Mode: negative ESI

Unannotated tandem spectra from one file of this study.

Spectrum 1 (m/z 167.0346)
167.035 100

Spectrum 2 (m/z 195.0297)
167.035 100

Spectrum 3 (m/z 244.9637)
114.988 100
158.978 76

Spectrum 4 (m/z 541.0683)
175.025 100

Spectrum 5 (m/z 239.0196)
167.035 100

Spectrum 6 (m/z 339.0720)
167.035 100

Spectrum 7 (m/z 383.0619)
167.035 100

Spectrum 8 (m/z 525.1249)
167.035 100

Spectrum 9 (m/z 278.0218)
193.029 100
194.036 86
265.050 23
278.022 65

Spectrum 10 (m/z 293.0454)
173.024 2
193.029 31
194.036 26
265.050 7
278.022 20
293.045 100

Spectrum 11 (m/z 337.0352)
193.029 31
194.036 26
265.050 7
278.022 20
293.045 100
294.048 7
337.035 5

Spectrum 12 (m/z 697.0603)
173.024 9
193.029 28
194.037 24
265.050 8
278.022 17
293.045 100
294.048 7
337.035 8

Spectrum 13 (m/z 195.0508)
175.024 100

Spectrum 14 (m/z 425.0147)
174.032 100
299.991 7

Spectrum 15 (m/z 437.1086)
173.024 100

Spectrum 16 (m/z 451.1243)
173.024 100

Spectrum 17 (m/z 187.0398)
159.045 99
183.029 100

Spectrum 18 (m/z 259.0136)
175.024 100

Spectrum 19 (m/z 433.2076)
153.019 12
181.014 9
182.022 100

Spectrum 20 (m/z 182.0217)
137.024 2
153.019 17
182.022 100

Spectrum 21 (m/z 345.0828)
153.019 13
181.014 10
182.022 100

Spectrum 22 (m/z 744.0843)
153.019 13
181.014 10
182.022 100

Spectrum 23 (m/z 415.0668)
153.019 13
181.014 9
182.022 100

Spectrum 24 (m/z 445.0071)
153.019 13
181.014 9
182.022 100

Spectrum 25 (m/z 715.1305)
153.019 13
181.014 9
182.022 100

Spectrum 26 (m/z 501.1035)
333.077 100

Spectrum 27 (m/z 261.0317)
175.024 100

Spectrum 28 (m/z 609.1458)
333.077 100
513.138 68

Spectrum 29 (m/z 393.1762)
333.077 100

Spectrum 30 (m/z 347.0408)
219.029 100
